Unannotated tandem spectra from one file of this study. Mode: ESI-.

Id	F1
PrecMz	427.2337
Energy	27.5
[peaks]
59.0125 <999>
71.0126 <79>
89.9250 <32>
121.0287 <68>
195.1390 <37>
293.1761 <32>
293.2096 <45>
311.2228 <284>
425.5140 <32>

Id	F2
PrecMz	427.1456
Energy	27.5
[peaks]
59.0126 <93>
71.0126 <222>
73.0281 <34>
75.0075 <202>
85.0283 <260>
87.0076 <83>
99.0075 <72>
101.0235 <79>
113.0234 <255>
427.1454 <999>

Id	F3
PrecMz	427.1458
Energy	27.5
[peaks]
59.0126 <120>
69.9755 <44>
71.0126 <238>
75.0076 <215>
85.0283 <287>
87.0076 <63>
99.0077 <80>
101.0235 <80>
113.0234 <281>
427.1459 <999>

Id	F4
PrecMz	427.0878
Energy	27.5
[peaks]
59.0125 <358>
71.0125 <332>
85.0283 <270>
113.0234 <272>
133.0285 <999>
149.0237 <230>
177.0185 <245>
249.0613 <634>
291.0720 <369>
427.0860 <258>

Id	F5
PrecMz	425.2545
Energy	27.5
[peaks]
59.0125 <999>
71.0126 <119>
181.1226 <31>
291.1974 <116>
309.2073 <462>
310.2110 <52>

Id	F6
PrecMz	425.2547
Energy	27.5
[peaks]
59.0125 <999>
291.1973 <56>
309.2072 <72>

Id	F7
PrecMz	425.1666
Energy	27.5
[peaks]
59.0125 <178>
71.0125 <348>
72.9920 <59>
75.0075 <429>
85.0283 <459>
87.0075 <133>
99.0076 <139>
101.0232 <115>
113.0234 <433>
425.1664 <999>

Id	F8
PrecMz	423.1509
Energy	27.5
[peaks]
59.0125 <162>
71.0125 <260>
75.0075 <313>
85.0282 <296>
87.0075 <79>
89.0231 <73>
99.0076 <110>
101.0234 <58>
113.0233 <299>
423.1506 <999>

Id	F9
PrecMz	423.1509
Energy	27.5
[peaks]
59.0125 <229>
71.0126 <378>
75.0075 <434>
85.0283 <481>
87.0075 <132>
89.0232 <124>
99.0077 <144>
101.0230 <82>
113.0233 <388>
423.1509 <999>

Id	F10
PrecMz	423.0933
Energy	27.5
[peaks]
59.0126 <585>
61.9866 <50>
81.9840 <63>
93.0335 <130>
122.8854 <51>
173.0446 <702>
174.0491 <50>
191.0555 <140>
233.0661 <999>
234.0689 <71>

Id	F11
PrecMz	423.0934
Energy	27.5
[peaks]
59.0125 <999>
71.0126 <75>
93.0333 <156>
119.0490 <161>
155.0344 <100>
163.0387 <158>
173.0447 <579>
191.0554 <99>
215.0546 <154>
233.0659 <360>

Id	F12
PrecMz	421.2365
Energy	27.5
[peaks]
78.9578 <423>
110.9842 <580>
152.9951 <36>
167.0109 <135>
185.0215 <999>
253.2171 <265>
421.2364 <86>

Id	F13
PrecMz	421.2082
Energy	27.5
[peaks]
59.0125 <999>
319.1758 <39>

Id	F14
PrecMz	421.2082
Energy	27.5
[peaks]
59.0125 <999>
319.1758 <39>

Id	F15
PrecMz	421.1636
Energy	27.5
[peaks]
59.0127 <190>
108.0206 <999>
109.0236 <224>
137.9737 <102>
148.0456 <101>
152.0107 <341>
153.0170 <337>
157.1181 <102>
213.8465 <102>
405.9165 <110>

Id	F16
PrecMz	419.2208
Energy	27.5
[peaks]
50.7813 <370>
63.8109 <412>
71.1574 <999>
80.9641 <532>
87.5030 <370>
151.3315 <437>
256.4864 <512>
345.2458 <615>

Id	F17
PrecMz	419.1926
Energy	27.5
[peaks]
59.0126 <999>
153.1277 <188>
179.1070 <59>
197.1178 <379>

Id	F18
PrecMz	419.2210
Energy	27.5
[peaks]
59.0125 <457>
71.0629 <630>
71.0665 <511>
176.7946 <266>
187.7935 <287>
205.7633 <304>
224.2102 <275>
343.1306 <340>
345.2429 <999>

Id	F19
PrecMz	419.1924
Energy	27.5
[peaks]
59.0125 <999>
71.0126 <143>
85.0282 <78>
89.0232 <124>
101.0232 <103>
113.0234 <96>
128.0347 <67>
161.0448 <83>
233.1030 <97>
359.1711 <117>

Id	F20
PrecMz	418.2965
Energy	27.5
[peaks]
71.0126 <190>
78.9580 <58>
140.0707 <309>
152.9951 <100>
158.0816 <73>
277.2173 <999>
278.2209 <93>

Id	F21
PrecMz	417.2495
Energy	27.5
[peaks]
59.0125 <497>
71.0125 <999>
73.0282 <257>
85.0282 <378>
89.0232 <274>
101.0232 <532>
113.0233 <373>
161.0446 <385>
255.0296 <161>
417.2513 <155>

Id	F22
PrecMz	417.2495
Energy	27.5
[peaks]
59.0125 <727>
71.0125 <999>
73.0282 <241>
85.0283 <392>
89.0232 <360>
101.0232 <639>
113.0233 <403>
119.0339 <155>
161.0447 <403>
417.2504 <293>

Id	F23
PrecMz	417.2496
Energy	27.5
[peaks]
59.0125 <919>
71.0126 <999>
73.0282 <197>
85.0283 <319>
89.0232 <661>
101.0233 <683>
113.0234 <386>
119.0340 <292>
161.0448 <227>
417.2497 <149>

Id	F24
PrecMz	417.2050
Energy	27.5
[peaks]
59.0126 <966>
71.0128 <317>
78.9580 <763>
166.9943 <412>
179.1612 <404>
181.0509 <449>
227.0348 <643>
255.0297 <999>
284.0325 <843>
390.3336 <466>

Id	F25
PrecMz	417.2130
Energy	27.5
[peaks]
59.0126 <202>
71.0126 <328>
73.0283 <102>
83.0126 <51>
85.0283 <151>
87.0076 <60>
89.0231 <56>
101.0233 <213>
113.0234 <111>
417.2131 <999>

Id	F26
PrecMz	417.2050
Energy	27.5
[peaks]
59.0124 <352>
78.9575 <999>
224.7908 <215>
377.9508 <251>

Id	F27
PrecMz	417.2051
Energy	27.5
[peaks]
58.0510 <298>
59.0125 <479>
78.9578 <999>
92.0314 <277>
197.9934 <315>
232.0002 <312>
255.0296 <399>
285.0395 <408>
292.9031 <291>
352.3667 <321>

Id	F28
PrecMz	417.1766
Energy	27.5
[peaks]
59.0125 <999>
71.0126 <276>
73.0281 <102>
85.0282 <135>
101.0232 <206>
113.0233 <138>
137.0233 <58>
139.0754 <56>
161.0447 <349>
357.1555 <158>

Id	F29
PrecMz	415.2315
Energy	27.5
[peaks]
74.9899 <66>
77.0054 <772>
163.1116 <33>
337.2175 <999>
338.2209 <141>
415.2317 <104>

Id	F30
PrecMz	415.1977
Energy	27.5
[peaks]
59.0126 <999>
71.0126 <413>
73.0282 <279>
83.0126 <117>
85.0283 <66>
89.0232 <207>
101.0233 <304>
113.0234 <110>
119.0341 <83>
415.1965 <92>

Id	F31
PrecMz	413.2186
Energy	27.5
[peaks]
59.0125 <999>
71.0126 <38>

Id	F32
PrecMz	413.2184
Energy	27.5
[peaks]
59.0125 <999>
71.0126 <73>
85.0282 <37>
101.0233 <50>
113.0234 <34>
371.2073 <85>

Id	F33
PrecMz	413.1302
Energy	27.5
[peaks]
59.0125 <135>
71.0126 <317>
73.0282 <71>
75.0075 <348>
85.0283 <418>
87.0075 <94>
99.0076 <128>
101.0232 <133>
113.0233 <362>
413.1300 <999>

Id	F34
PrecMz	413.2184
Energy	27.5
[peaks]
59.0125 <48>
97.0645 <76>
125.0599 <156>
143.0704 <558>
151.1120 <178>
169.1226 <999>
170.1258 <43>
213.1127 <143>
287.1501 <615>
288.1540 <50>

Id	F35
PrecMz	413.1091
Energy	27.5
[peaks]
59.0125 <237>
71.0125 <210>
85.0283 <220>
113.0234 <327>
119.0492 <380>
145.0286 <199>
163.0394 <346>
249.0614 <229>
267.0722 <999>
413.1090 <379>

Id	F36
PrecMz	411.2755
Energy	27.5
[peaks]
59.0125 <999>
78.9577 <436>
152.9949 <208>
255.2340 <111>
333.1052 <89>
378.9054 <79>

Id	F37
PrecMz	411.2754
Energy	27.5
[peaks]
50.0525 <36>
59.0126 <999>
65.9525 <32>
78.9580 <83>
84.0540 <32>
152.9950 <43>
185.8569 <35>
224.1952 <35>
391.3397 <39>

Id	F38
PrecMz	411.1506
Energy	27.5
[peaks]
59.0126 <161>
71.0126 <289>
75.0075 <307>
85.0283 <396>
87.0075 <112>
99.0077 <128>
101.0233 <106>
113.0234 <362>
249.0614 <109>
411.1506 <999>

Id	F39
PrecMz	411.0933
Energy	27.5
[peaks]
59.0125 <999>
93.0333 <417>
123.0441 <542>
133.0285 <275>
137.0235 <190>
151.0391 <286>
173.0447 <537>
177.0186 <219>
195.0292 <340>
233.0664 <485>

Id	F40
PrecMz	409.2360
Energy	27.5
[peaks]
78.9578 <683>
96.9684 <58>
152.9949 <999>
409.2363 <114>

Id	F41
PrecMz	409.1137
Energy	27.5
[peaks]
59.0125 <596>
93.0333 <283>
111.0440 <49>
134.0364 <59>
137.0235 <72>
155.0339 <55>
173.0448 <999>
233.0663 <903>
234.0696 <52>
349.0926 <61>

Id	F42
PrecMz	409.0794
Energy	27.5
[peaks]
59.0125 <537>
71.0125 <400>
75.0075 <227>
99.0077 <210>
112.9870 <260>
115.0026 <651>
129.0355 <183>
142.9978 <378>
233.0472 <999>
409.0781 <745>

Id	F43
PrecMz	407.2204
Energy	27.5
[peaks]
78.9578 <999>
96.9685 <83>
152.9950 <785>
171.0056 <598>

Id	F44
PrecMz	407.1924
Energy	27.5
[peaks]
59.0125 <999>
71.0126 <239>
73.0282 <99>
85.0283 <127>
89.0232 <81>
101.0233 <186>
113.0234 <92>
313.0843 <51>
365.1826 <90>
407.1923 <582>

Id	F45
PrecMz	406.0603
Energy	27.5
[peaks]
59.0125 <210>
79.9561 <91>
100.0029 <116>
119.0492 <999>
145.0286 <505>
163.0392 <233>
206.0455 <355>
282.1137 <133>
326.1035 <204>
406.0600 <751>

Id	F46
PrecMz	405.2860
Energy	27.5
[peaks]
59.0126 <999>
70.0261 <46>

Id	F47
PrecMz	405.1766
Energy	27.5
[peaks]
59.0125 <315>
71.0126 <160>
89.0232 <161>
101.0232 <79>
151.0028 <67>
181.1226 <244>
225.1127 <999>
226.1163 <80>
272.0325 <226>
405.1759 <225>

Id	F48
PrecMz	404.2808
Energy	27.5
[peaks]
126.0551 <334>
144.0657 <999>
145.0692 <31>
277.2172 <222>
404.2816 <85>

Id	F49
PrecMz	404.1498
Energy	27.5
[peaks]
74.0235 <291>
99.0553 <246>
128.0344 <719>
143.0453 <999>
160.0067 <273>
179.0455 <175>
210.0877 <168>
254.0781 <223>
272.0887 <325>
306.0767 <669>

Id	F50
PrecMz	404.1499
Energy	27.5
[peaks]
74.0234 <277>
99.0553 <207>
128.0343 <600>
143.0454 <863>
160.0066 <249>
179.0457 <161>
210.0878 <172>
254.0784 <302>
272.0891 <427>
306.0767 <999>

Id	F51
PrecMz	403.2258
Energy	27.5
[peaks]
59.0125 <999>
101.0102 <495>
104.9013 <566>
142.1559 <563>

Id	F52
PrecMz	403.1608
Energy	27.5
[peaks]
59.0125 <753>
71.0125 <538>
85.0282 <101>
89.0232 <526>
101.0232 <234>
113.0235 <174>
119.0340 <229>
179.1071 <502>
223.0972 <999>
403.1619 <89>

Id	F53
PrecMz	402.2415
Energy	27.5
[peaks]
78.9578 <999>
96.9684 <117>
402.2414 <224>

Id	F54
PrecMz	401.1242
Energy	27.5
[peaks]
109.0285 <303>
123.0443 <189>
125.0234 <249>
137.0235 <164>
151.0394 <124>
203.0709 <169>
205.0501 <122>
245.0817 <229>
289.0720 <999>
401.1245 <447>

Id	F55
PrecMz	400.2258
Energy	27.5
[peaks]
78.9578 <999>
96.9684 <120>
400.2258 <168>

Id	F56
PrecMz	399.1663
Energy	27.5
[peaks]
59.0126 <130>
71.0124 <105>
99.0075 <102>
101.0234 <59>
112.9869 <155>
142.9977 <78>
174.0162 <999>
175.0226 <58>
237.1502 <68>
325.2022 <119>

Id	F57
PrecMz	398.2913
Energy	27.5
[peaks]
59.0126 <999>
307.1922 <44>
320.2592 <32>
338.2700 <68>

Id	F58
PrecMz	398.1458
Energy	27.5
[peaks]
59.0125 <81>
71.0126 <37>
134.0363 <854>
135.0391 <35>
149.0599 <999>
150.0632 <51>
203.0582 <114>
218.0816 <46>
398.1458 <82>

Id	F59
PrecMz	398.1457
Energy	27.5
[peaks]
59.0125 <47>
71.0126 <31>
134.0363 <827>
135.0390 <34>
149.0599 <999>
150.0633 <40>
203.0582 <84>
218.0813 <38>
398.1460 <136>

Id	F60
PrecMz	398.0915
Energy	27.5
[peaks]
105.0005 <711>
112.0027 <96>
120.0116 <76>
164.0474 <72>
205.0499 <89>
218.0456 <356>
233.0691 <451>
248.0927 <999>
292.0829 <237>
326.0706 <198>

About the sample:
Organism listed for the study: Albizia julibrissin
Acquired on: Q Exactive
Data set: Reference metabolome of Albizia julibrissin, several tissues, redundant spectra removed
